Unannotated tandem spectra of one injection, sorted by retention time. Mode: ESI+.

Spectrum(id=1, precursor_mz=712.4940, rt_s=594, mz=[87.047, 108.090, 115.079, 117.094, 133.088, 157.124, 175.135, 233.178, 389.248, 419.266, 446.285, 447.288, 505.336, 521.331, 637.407, 658.105, 658.444, 658.770, 708.798, 709.464, 709.808, 710.474], y=[42, 59, 87, 100, 58, 71, 63, 41, 36, 35, 46, 44, 36, 37, 52, 53, 45, 40, 41, 73, 38, 48])

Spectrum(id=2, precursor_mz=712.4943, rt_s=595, mz=[87.049, 89.064, 99.083, 115.078, 117.095, 133.088, 157.124, 175.136, 177.115, 233.178, 389.247, 419.262, 432.270, 447.292, 505.333, 563.377, 567.333, 658.100, 683.413, 697.447, 709.469, 710.481], y=[44, 29, 49, 58, 100, 53, 47, 57, 30, 48, 31, 30, 35, 44, 36, 28, 30, 49, 27, 40, 44, 35])

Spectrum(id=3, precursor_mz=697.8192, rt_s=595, mz=[87.048, 89.065, 99.085, 108.089, 115.078, 117.094, 133.088, 157.125, 175.136, 361.219, 391.233, 405.248, 419.263, 446.285, 447.296, 505.334, 563.372, 651.422, 679.457, 694.795, 695.468, 695.969], y=[59, 34, 54, 45, 38, 100, 52, 64, 69, 33, 44, 42, 36, 35, 32, 41, 33, 46, 33, 32, 74, 34])

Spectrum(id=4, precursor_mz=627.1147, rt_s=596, mz=[117.095, 157.125, 175.136, 313.198, 380.247, 388.244, 389.250, 405.248, 409.270, 417.263, 417.768, 438.287, 446.283, 447.293, 467.311, 475.308, 475.808, 504.327, 505.333, 563.373, 621.416, 624.411], y=[61, 31, 56, 29, 70, 58, 84, 41, 51, 45, 31, 44, 60, 100, 36, 53, 30, 37, 57, 34, 31, 32])

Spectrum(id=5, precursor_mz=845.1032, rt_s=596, mz=[117.095, 157.127, 175.135, 389.254, 447.293, 505.333, 563.372, 621.421, 679.462, 737.500, 790.192, 790.524, 790.860, 791.196, 791.535, 795.537, 841.581, 841.915, 842.255, 842.591, 842.913, 843.573], y=[17, 10, 13, 19, 23, 27, 22, 29, 24, 21, 66, 100, 53, 26, 11, 15, 35, 54, 45, 22, 11, 70])

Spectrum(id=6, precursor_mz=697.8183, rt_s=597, mz=[87.047, 89.064, 99.084, 108.089, 115.079, 117.094, 133.090, 157.125, 175.136, 177.116, 313.199, 389.252, 410.259, 419.264, 435.256, 447.292, 497.323, 505.328, 643.425, 695.230, 695.477, 695.734], y=[39, 43, 75, 36, 50, 100, 56, 78, 67, 33, 38, 66, 39, 36, 34, 66, 41, 36, 37, 49, 60, 39])

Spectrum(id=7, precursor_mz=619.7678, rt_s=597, mz=[87.048, 99.083, 108.089, 115.079, 117.095, 137.111, 157.109, 157.124, 175.134, 233.177, 313.199, 331.210, 389.249, 405.246, 419.260, 424.277, 447.294, 505.332, 521.329, 540.005, 563.376, 593.389], y=[44, 38, 46, 41, 75, 27, 35, 46, 56, 41, 29, 29, 54, 34, 24, 34, 100, 59, 25, 55, 73, 28])

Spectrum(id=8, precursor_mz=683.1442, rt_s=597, mz=[87.048, 89.064, 99.084, 108.090, 115.078, 117.093, 157.125, 175.136, 233.178, 347.201, 389.251, 405.247, 417.263, 419.262, 447.292, 463.285, 505.337, 668.441, 679.451, 679.698, 679.948, 680.456], y=[39, 33, 41, 40, 44, 75, 59, 66, 46, 32, 27, 30, 30, 32, 34, 32, 31, 27, 82, 100, 56, 40])

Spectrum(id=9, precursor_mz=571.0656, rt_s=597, mz=[108.089, 115.077, 117.094, 175.137, 186.127, 233.175, 283.285, 311.318, 389.257, 390.257, 447.290, 505.330, 525.346, 563.376, 568.365], y=[80, 70, 77, 52, 53, 58, 62, 96, 70, 54, 100, 58, 59, 78, 63])

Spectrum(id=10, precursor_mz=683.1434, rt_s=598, mz=[87.049, 89.063, 99.083, 108.089, 115.079, 117.094, 133.089, 157.125, 175.136, 233.175, 361.223, 389.251, 405.249, 447.295, 475.305, 491.321, 505.334, 563.378, 679.450, 679.696, 679.941, 680.460], y=[41, 32, 32, 58, 61, 100, 53, 52, 84, 36, 31, 42, 34, 49, 30, 37, 34, 30, 68, 72, 31, 48])

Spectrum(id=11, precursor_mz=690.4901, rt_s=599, mz=[117.095, 133.089, 175.135, 233.175, 313.200, 363.196, 389.252, 396.244, 425.264, 447.294, 461.294, 483.307, 483.806, 505.336, 512.323, 634.091, 634.429, 668.447, 687.447, 687.788, 688.122, 688.456], y=[100, 87, 78, 48, 49, 61, 62, 64, 82, 92, 47, 75, 50, 56, 82, 77, 86, 77, 60, 83, 69, 48])

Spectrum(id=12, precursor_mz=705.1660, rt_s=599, mz=[117.095, 175.135, 349.186, 360.213, 389.247, 407.224, 418.258, 447.286, 467.306, 476.295, 505.322, 563.370, 621.416, 679.461, 682.790, 683.126, 683.457, 683.799, 702.116, 702.456, 702.793, 703.470], y=[51, 36, 28, 29, 43, 27, 37, 67, 23, 39, 51, 34, 26, 25, 100, 95, 68, 38, 34, 31, 46, 26])

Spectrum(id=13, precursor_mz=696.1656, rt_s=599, mz=[87.048, 117.094, 133.088, 157.124, 175.134, 389.255, 396.242, 447.293, 454.287, 460.298, 505.332, 563.376, 581.350, 621.412, 679.460, 692.125, 692.460, 692.792, 693.127, 693.460, 693.788, 694.128], y=[7, 18, 9, 9, 10, 14, 10, 19, 11, 7, 14, 12, 7, 11, 13, 8, 53, 100, 61, 32, 15, 8])

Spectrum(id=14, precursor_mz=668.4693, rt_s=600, mz=[87.048, 99.084, 108.090, 115.078, 117.094, 137.111, 157.124, 175.136, 233.176, 361.219, 389.252, 391.231, 419.264, 429.281, 435.258, 447.292, 482.311, 505.334, 551.340, 563.377, 621.419, 665.444], y=[37, 48, 71, 61, 100, 49, 61, 84, 67, 52, 56, 47, 37, 40, 49, 78, 40, 50, 44, 50, 39, 39])

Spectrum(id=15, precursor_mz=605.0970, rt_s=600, mz=[87.048, 99.083, 108.089, 115.078, 117.092, 137.109, 157.126, 166.131, 175.136, 233.178, 313.202, 375.235, 389.251, 419.253, 431.282, 433.276, 447.295, 477.302, 491.321, 505.335, 563.376, 603.402], y=[69, 48, 74, 59, 53, 28, 84, 50, 58, 47, 42, 39, 100, 35, 29, 40, 74, 30, 34, 92, 68, 50])

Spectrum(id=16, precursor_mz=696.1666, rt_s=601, mz=[87.048, 115.079, 117.093, 157.125, 175.135, 233.176, 331.210, 380.248, 389.249, 409.265, 447.293, 483.305, 505.338, 512.327, 563.377, 621.419, 679.464, 692.459, 692.793, 693.128, 693.458, 693.791], y=[7, 7, 13, 8, 7, 6, 6, 8, 11, 7, 14, 8, 10, 9, 9, 12, 8, 58, 100, 68, 25, 8])

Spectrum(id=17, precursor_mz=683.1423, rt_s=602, mz=[89.063, 99.084, 117.094, 133.089, 157.123, 175.135, 389.251, 409.267, 432.270, 447.294, 461.290, 490.310, 491.321, 505.332, 519.340, 563.377, 621.417, 679.461, 680.459], y=[40, 48, 100, 57, 46, 69, 87, 50, 49, 92, 50, 47, 38, 98, 45, 60, 63, 88, 51])

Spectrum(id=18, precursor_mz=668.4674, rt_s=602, mz=[87.047, 99.084, 108.089, 115.079, 117.094, 133.089, 157.124, 175.135, 233.176, 371.240, 389.251, 391.232, 433.280, 435.258, 439.279, 447.294, 453.288, 493.299, 505.333, 551.342, 563.373, 621.418], y=[37, 52, 58, 49, 96, 40, 49, 97, 43, 38, 100, 39, 40, 38, 43, 90, 41, 41, 59, 37, 60, 55])

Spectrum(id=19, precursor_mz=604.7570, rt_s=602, mz=[99.084, 108.089, 117.094, 157.126, 175.135, 233.178, 313.198, 375.236, 389.252, 431.283, 447.294, 460.299, 505.331, 563.373], y=[35, 49, 84, 46, 86, 36, 37, 36, 65, 64, 100, 45, 58, 43])

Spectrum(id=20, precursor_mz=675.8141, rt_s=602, mz=[115.078, 117.094, 133.088, 175.134, 319.172, 374.228, 377.214, 380.245, 389.252, 403.253, 409.267, 432.272, 438.288, 447.291, 461.294, 490.308, 505.334, 519.334, 563.374, 621.418, 673.450, 673.709], y=[38, 100, 46, 60, 42, 39, 49, 47, 82, 63, 56, 94, 47, 97, 65, 52, 68, 68, 39, 45, 70, 39])

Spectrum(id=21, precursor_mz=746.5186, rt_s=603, mz=[87.049, 99.084, 117.093, 133.089, 175.137, 177.113, 233.179, 395.253, 439.278, 468.292, 477.307, 541.347, 667.431, 692.124, 692.456, 692.786, 697.465, 697.800, 726.818, 742.832, 743.007, 743.497], y=[61, 75, 89, 87, 53, 46, 44, 42, 56, 52, 60, 52, 49, 86, 100, 43, 57, 62, 47, 53, 78, 61])

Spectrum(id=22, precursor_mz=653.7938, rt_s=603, mz=[87.047, 89.064, 99.084, 108.088, 115.078, 117.094, 133.090, 157.126, 175.136, 233.177, 313.200, 331.211, 371.237, 389.253, 405.248, 447.291, 449.272, 505.336, 563.377, 621.414, 623.406, 651.435], y=[44, 27, 47, 60, 36, 100, 33, 42, 65, 53, 30, 36, 28, 57, 36, 60, 29, 57, 34, 32, 30, 35])

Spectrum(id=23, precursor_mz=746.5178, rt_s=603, mz=[87.048, 89.064, 99.083, 115.080, 117.094, 133.089, 157.125, 175.136, 233.177, 363.204, 403.252, 419.263, 454.287, 497.316, 692.125, 692.459, 692.790, 697.463, 697.802, 731.825, 743.261, 743.507], y=[44, 33, 53, 36, 100, 46, 59, 48, 30, 29, 30, 27, 33, 33, 40, 37, 44, 42, 38, 43, 35, 58])

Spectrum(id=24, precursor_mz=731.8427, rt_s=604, mz=[87.048, 115.078, 117.094, 133.090, 157.127, 175.136, 177.118, 233.177, 417.263, 419.261, 447.292, 482.313, 677.449, 677.780, 678.123, 682.788, 683.125, 712.140, 712.478, 728.156, 728.812, 729.137], y=[47, 47, 71, 42, 67, 77, 58, 43, 42, 47, 41, 46, 100, 65, 42, 83, 95, 43, 53, 42, 50, 46])

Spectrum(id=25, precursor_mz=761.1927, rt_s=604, mz=[99.084, 115.080, 117.095, 157.121, 175.134, 233.178, 447.292, 462.285, 505.340, 520.323, 549.359, 563.375, 607.399, 683.131, 683.465, 731.497, 731.827, 732.165, 746.167, 746.502, 746.839, 759.482], y=[46, 47, 100, 54, 46, 46, 55, 35, 42, 44, 34, 35, 44, 54, 33, 54, 77, 71, 47, 83, 48, 35])

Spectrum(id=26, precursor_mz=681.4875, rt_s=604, mz=[117.094, 157.125, 175.136, 377.219, 389.250, 403.250, 447.293, 461.294, 490.311, 505.335, 563.377, 621.419, 653.773, 677.451, 677.784, 678.117, 678.452, 678.784, 678.938, 679.122, 679.196, 679.457], y=[8, 5, 6, 5, 9, 7, 11, 9, 5, 11, 7, 10, 7, 8, 66, 100, 84, 28, 5, 11, 7, 16])

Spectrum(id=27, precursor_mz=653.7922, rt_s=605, mz=[87.047, 99.084, 108.089, 115.079, 117.095, 133.088, 157.126, 175.136, 233.179, 389.253, 391.232, 405.248, 446.287, 447.293, 449.273, 463.288, 504.330, 505.335, 507.316, 563.380, 621.420, 637.415], y=[27, 43, 30, 38, 100, 30, 51, 74, 38, 61, 30, 35, 29, 88, 35, 26, 26, 50, 35, 51, 46, 29])

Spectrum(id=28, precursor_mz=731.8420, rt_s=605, mz=[87.049, 89.063, 99.084, 115.079, 117.094, 133.089, 157.125, 175.137, 233.178, 391.230, 403.251, 405.249, 417.266, 432.273, 477.302, 677.451, 677.783, 683.131, 683.455, 695.451, 709.473, 728.489], y=[62, 46, 48, 73, 100, 79, 42, 43, 48, 41, 44, 48, 51, 39, 46, 80, 54, 62, 44, 40, 44, 42])

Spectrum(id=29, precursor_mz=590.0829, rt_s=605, mz=[87.049, 99.084, 108.090, 117.095, 137.111, 157.127, 175.138, 233.178, 331.214, 380.245, 389.253, 438.294, 447.293, 448.297, 467.309, 487.324, 505.335, 563.379, 587.553, 587.629, 588.136, 588.555], y=[46, 49, 33, 74, 24, 54, 47, 32, 40, 24, 77, 27, 100, 23, 24, 27, 65, 44, 95, 28, 22, 41])

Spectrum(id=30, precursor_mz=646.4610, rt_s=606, mz=[89.063, 117.094, 175.137, 351.225, 380.248, 388.244, 389.253, 405.247, 409.270, 417.266, 431.282, 438.289, 446.288, 447.293, 463.289, 467.310, 475.309, 475.809, 504.330, 505.334, 643.759, 644.093], y=[43, 87, 63, 39, 59, 52, 80, 38, 61, 69, 39, 63, 71, 100, 37, 38, 56, 40, 54, 56, 40, 39])

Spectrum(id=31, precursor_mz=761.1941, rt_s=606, mz=[99.085, 117.094, 175.136, 389.249, 447.297, 505.342, 549.352, 549.847, 563.370, 621.421, 679.458, 702.142, 702.478, 702.811, 717.149, 731.493, 731.831, 732.159, 737.496, 746.169, 746.504, 746.833], y=[36, 52, 44, 39, 36, 35, 33, 27, 41, 34, 33, 55, 75, 41, 26, 100, 76, 65, 27, 52, 72, 43])

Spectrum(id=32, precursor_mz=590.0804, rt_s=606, mz=[87.048, 99.084, 108.090, 117.094, 175.137, 331.213, 371.243, 389.251, 409.268, 447.296, 505.338, 563.379, 587.552, 588.553], y=[62, 41, 40, 45, 55, 55, 39, 95, 37, 76, 74, 43, 100, 62])

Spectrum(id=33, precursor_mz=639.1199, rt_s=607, mz=[87.048, 99.084, 108.089, 115.078, 117.095, 137.110, 175.135, 233.176, 389.254, 405.247, 419.263, 447.295, 463.290, 477.302, 505.335, 563.378, 621.419, 635.426, 635.669, 635.918, 637.186, 637.430], y=[50, 48, 58, 60, 100, 46, 96, 49, 72, 40, 36, 90, 32, 33, 53, 46, 60, 40, 79, 34, 38, 41])

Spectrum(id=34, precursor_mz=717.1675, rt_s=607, mz=[99.084, 108.089, 115.079, 117.095, 133.088, 157.125, 175.136, 381.236, 417.270, 419.265, 447.293, 453.290, 475.305, 477.307, 511.336, 519.330, 621.426, 637.416, 651.429, 695.463, 697.457, 715.469], y=[46, 45, 45, 100, 34, 48, 59, 32, 31, 33, 35, 33, 33, 37, 38, 31, 37, 32, 40, 33, 36, 57])

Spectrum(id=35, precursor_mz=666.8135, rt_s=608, mz=[99.084, 117.095, 175.137, 331.210, 380.246, 381.237, 389.251, 409.266, 410.262, 447.296, 468.301, 497.328, 505.337, 563.371, 621.415, 623.401, 638.764, 663.109, 663.443, 663.778, 664.111, 664.442], y=[7, 10, 10, 6, 8, 7, 12, 7, 6, 19, 7, 6, 11, 7, 6, 7, 5, 35, 100, 73, 23, 14])

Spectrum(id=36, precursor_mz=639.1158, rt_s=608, mz=[87.048, 99.084, 108.090, 115.079, 117.094, 157.126, 175.136, 233.178, 371.240, 389.252, 405.247, 419.260, 424.273, 447.293, 453.292, 505.336, 563.376, 621.417, 622.416, 635.671, 636.935, 637.435], y=[48, 65, 58, 61, 100, 39, 84, 38, 38, 75, 34, 38, 36, 78, 38, 90, 56, 48, 33, 36, 38, 38])

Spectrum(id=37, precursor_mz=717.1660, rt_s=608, mz=[87.048, 99.084, 115.079, 117.095, 157.124, 175.135, 177.118, 389.253, 405.245, 410.252, 438.286, 439.279, 447.291, 505.331, 563.374, 621.415, 653.408, 679.455, 709.465, 715.462], y=[49, 48, 64, 100, 43, 80, 50, 49, 40, 40, 40, 38, 65, 63, 42, 40, 37, 38, 37, 38])

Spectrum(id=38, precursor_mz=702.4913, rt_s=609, mz=[87.048, 99.085, 115.079, 117.095, 157.125, 175.136, 233.176, 361.219, 388.247, 389.250, 395.250, 405.245, 419.264, 446.286, 505.333, 651.429, 653.774, 683.123, 695.453, 698.810, 698.983, 699.479], y=[48, 44, 41, 100, 40, 69, 45, 39, 43, 42, 37, 45, 39, 36, 38, 43, 36, 37, 35, 42, 40, 57])

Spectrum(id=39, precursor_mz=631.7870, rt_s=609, mz=[117.094, 175.135, 361.219, 366.232, 371.241, 380.246, 389.251, 395.252, 395.753, 409.267, 419.263, 424.272, 424.778, 438.291, 447.292, 453.294, 453.798, 477.304, 482.315, 482.817, 505.340, 511.337], y=[50, 49, 41, 36, 32, 50, 75, 58, 36, 53, 65, 100, 38, 55, 71, 61, 40, 36, 60, 43, 44, 53])

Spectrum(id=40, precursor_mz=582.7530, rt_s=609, mz=[117.094, 157.106, 175.136, 186.125, 313.201, 331.210, 351.225, 371.243, 380.249, 380.753, 389.255, 409.266, 409.777, 429.282, 438.290, 438.790, 447.294, 467.309, 467.810, 505.337, 525.351, 563.375], y=[42, 21, 33, 22, 24, 30, 28, 20, 45, 25, 68, 49, 23, 22, 51, 36, 100, 53, 24, 48, 23, 26])

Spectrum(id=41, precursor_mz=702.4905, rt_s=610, mz=[87.048, 99.084, 108.089, 115.079, 117.095, 133.089, 157.125, 175.135, 186.126, 233.176, 389.249, 417.262, 446.283, 447.292, 453.298, 475.309, 504.328, 505.333, 563.372, 637.420, 698.983, 699.485], y=[48, 65, 43, 49, 100, 39, 48, 69, 46, 51, 41, 54, 41, 52, 42, 37, 38, 44, 43, 40, 38, 37])

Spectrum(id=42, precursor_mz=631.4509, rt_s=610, mz=[117.094, 175.136, 186.127, 351.226, 361.220, 366.232, 380.248, 389.253, 395.253, 395.756, 409.269, 419.262, 424.274, 438.290, 447.294, 453.294, 453.796, 467.309, 477.306, 482.317, 505.336, 511.338], y=[93, 57, 47, 46, 48, 64, 74, 84, 76, 45, 56, 74, 89, 61, 100, 91, 50, 64, 53, 55, 44, 48])

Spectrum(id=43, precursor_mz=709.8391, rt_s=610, mz=[99.084, 117.095, 133.088, 175.135, 367.220, 380.245, 389.251, 396.245, 425.264, 447.293, 454.287, 483.305, 505.333, 541.347, 653.439, 653.777, 654.112, 687.463, 687.799, 706.799, 707.466, 707.805], y=[32, 88, 29, 43, 32, 39, 42, 35, 46, 49, 40, 43, 30, 40, 93, 100, 43, 34, 37, 31, 50, 35])

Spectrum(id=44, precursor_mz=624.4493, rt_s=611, mz=[87.048, 99.083, 108.090, 115.079, 117.094, 137.111, 157.123, 166.131, 175.135, 233.177, 313.200, 361.221, 389.252, 419.268, 447.295, 491.318, 505.334, 540.005, 563.372, 621.417, 622.028, 622.420], y=[10, 6, 16, 8, 16, 9, 10, 6, 14, 8, 6, 6, 11, 7, 14, 5, 9, 10, 5, 16, 100, 6])

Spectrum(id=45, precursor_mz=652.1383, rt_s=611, mz=[99.084, 117.093, 175.138, 313.198, 388.242, 389.252, 409.269, 446.285, 447.288, 463.291, 505.338, 563.378, 621.424, 648.432, 648.768, 649.100, 649.427, 649.681, 649.772, 649.931, 650.173, 650.435], y=[8, 14, 11, 13, 11, 17, 10, 11, 13, 9, 15, 16, 11, 42, 100, 64, 67, 35, 11, 31, 15, 10])

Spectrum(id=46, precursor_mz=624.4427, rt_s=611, mz=[81.036, 87.047, 99.084, 108.090, 115.077, 117.095, 137.111, 157.125, 175.135, 233.176, 313.202, 361.221, 389.252, 419.262, 447.291, 491.318, 505.336, 540.004, 563.374, 607.408, 621.415, 622.029], y=[5, 13, 9, 18, 8, 15, 6, 10, 13, 6, 7, 7, 11, 6, 16, 5, 11, 11, 8, 7, 15, 100])

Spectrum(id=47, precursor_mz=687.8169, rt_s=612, mz=[87.047, 99.084, 108.089, 115.079, 117.095, 133.087, 137.110, 157.126, 175.136, 233.175, 389.248, 447.294, 453.295, 477.300, 505.337, 563.379, 621.414, 671.441, 671.691, 684.459, 684.716, 684.966], y=[48, 43, 42, 70, 93, 42, 46, 73, 100, 58, 52, 60, 51, 42, 43, 39, 54, 42, 63, 55, 48, 47])

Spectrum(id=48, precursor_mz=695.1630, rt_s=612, mz=[115.078, 117.094, 133.090, 175.135, 233.176, 374.229, 389.253, 409.267, 432.268, 432.773, 438.288, 447.295, 461.290, 490.311, 548.352, 638.767, 639.102, 639.433, 692.461, 692.794, 693.127, 693.453], y=[36, 58, 35, 56, 37, 37, 41, 46, 68, 37, 38, 49, 56, 46, 40, 100, 94, 51, 52, 48, 37, 77])

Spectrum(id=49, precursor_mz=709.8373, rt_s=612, mz=[117.094, 175.137, 363.201, 367.219, 396.240, 425.261, 447.290, 454.285, 483.305, 505.337, 512.326, 541.346, 563.373, 570.370, 653.436, 653.776, 687.464, 687.801, 688.131, 688.464, 707.471, 707.794], y=[53, 50, 32, 39, 61, 50, 46, 54, 43, 40, 56, 34, 35, 36, 41, 32, 98, 100, 60, 32, 42, 33])

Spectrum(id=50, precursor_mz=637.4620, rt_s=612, mz=[117.095, 175.137, 380.245, 389.253, 409.262, 419.266, 438.289, 447.293, 453.294, 477.304, 505.335, 511.337, 563.373, 621.412, 634.099, 634.428, 634.761, 634.915, 635.167, 635.414, 635.667, 635.922], y=[41, 26, 23, 43, 23, 32, 34, 52, 30, 20, 36, 22, 38, 27, 25, 46, 23, 74, 100, 89, 40, 25])

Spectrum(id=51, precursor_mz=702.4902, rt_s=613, mz=[117.094, 157.124, 175.135, 389.251, 403.248, 438.285, 447.292, 461.293, 490.312, 505.333, 519.334, 563.378, 621.420, 679.462, 687.460], y=[100, 52, 79, 87, 64, 57, 93, 96, 59, 99, 59, 89, 66, 84, 64])

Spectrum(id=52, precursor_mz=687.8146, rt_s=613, mz=[87.049, 89.064, 99.084, 108.089, 115.078, 117.094, 133.090, 157.126, 175.135, 389.249, 391.232, 410.260, 439.284, 447.292, 505.337, 563.380, 621.420, 679.461, 681.443, 684.968], y=[48, 35, 63, 44, 53, 100, 38, 74, 89, 57, 41, 35, 42, 57, 54, 39, 46, 47, 37, 36])

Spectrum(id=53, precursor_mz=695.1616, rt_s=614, mz=[115.078, 117.094, 151.088, 175.136, 377.216, 380.247, 389.250, 403.252, 409.266, 432.273, 447.294, 461.290, 490.313, 490.814, 505.334, 519.334, 548.354, 638.765, 639.100, 672.784, 673.128, 692.790], y=[60, 89, 55, 98, 75, 57, 61, 92, 90, 96, 100, 84, 76, 61, 58, 88, 62, 71, 72, 64, 56, 55])

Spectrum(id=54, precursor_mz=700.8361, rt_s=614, mz=[99.084, 115.079, 117.094, 151.088, 157.127, 175.136, 389.252, 409.268, 432.270, 447.294, 490.314, 505.335, 519.335, 563.383, 621.416, 622.421, 679.460, 697.130, 697.465, 697.799, 698.131, 698.474], y=[10, 8, 12, 7, 8, 11, 14, 9, 9, 15, 14, 13, 9, 10, 14, 8, 11, 58, 100, 72, 33, 22])

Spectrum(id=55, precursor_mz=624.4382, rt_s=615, mz=[117.094, 175.135, 375.237, 389.250, 402.260, 431.280, 433.278, 447.293, 491.324, 505.336, 540.004, 563.378, 607.405, 621.415, 622.027, 622.421], y=[16, 12, 9, 12, 12, 15, 11, 18, 11, 16, 13, 14, 11, 24, 100, 10])

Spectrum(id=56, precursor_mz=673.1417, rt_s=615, mz=[87.048, 108.089, 115.080, 117.094, 137.109, 157.123, 175.135, 233.177, 331.211, 371.241, 389.251, 405.248, 429.283, 447.293, 449.271, 463.289, 505.333, 563.377, 565.357, 593.386, 621.423, 671.439], y=[23, 36, 20, 41, 15, 20, 39, 23, 16, 19, 22, 16, 16, 37, 15, 20, 26, 20, 17, 17, 27, 100])

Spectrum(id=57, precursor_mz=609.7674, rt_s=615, mz=[87.047, 99.084, 108.089, 115.078, 117.094, 137.111, 157.124, 175.134, 186.126, 233.178, 331.209, 389.253, 429.283, 433.279, 438.288, 447.293, 448.298, 487.326, 491.318, 505.333, 563.375, 607.405], y=[58, 39, 50, 44, 73, 57, 54, 78, 34, 49, 51, 91, 43, 49, 56, 95, 37, 36, 45, 82, 100, 49])

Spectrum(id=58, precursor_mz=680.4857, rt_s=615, mz=[117.093, 157.124, 175.135, 313.199, 380.248, 381.237, 389.252, 391.229, 409.269, 410.260, 431.280, 438.289, 439.276, 446.287, 447.291, 468.300, 497.322, 505.334, 526.344, 563.373, 677.443, 678.116], y=[74, 39, 45, 41, 50, 57, 66, 52, 64, 78, 38, 55, 100, 39, 71, 84, 58, 52, 46, 37, 38, 39])

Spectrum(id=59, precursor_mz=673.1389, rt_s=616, mz=[87.047, 99.085, 108.089, 115.079, 117.094, 157.126, 175.137, 233.178, 380.248, 389.252, 405.248, 409.270, 417.271, 446.285, 447.295, 475.311, 504.332, 505.337, 563.377, 621.419, 637.416, 671.443], y=[40, 51, 41, 36, 78, 28, 67, 28, 31, 69, 30, 35, 27, 36, 47, 44, 30, 44, 50, 35, 32, 100])

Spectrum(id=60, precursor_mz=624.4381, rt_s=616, mz=[117.094, 389.254, 402.261, 447.294, 491.317, 505.337, 540.005, 563.378, 607.407, 621.417, 622.030], y=[9, 14, 7, 11, 8, 11, 7, 8, 8, 14, 100])

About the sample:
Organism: Mus musculus
Mass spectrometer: impact
Time: day 7 post-infection
Extract: 50% methanol
Infection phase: post
Latitude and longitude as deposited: 32.84 N, 117.26 W
Method: LC-MS C18 positive ESI, maXis Impact
Health: healthy
Treatment: uninfected control
Material: feces
Tags: Chagas, fecal, Trypanosoma cruzi
Accession: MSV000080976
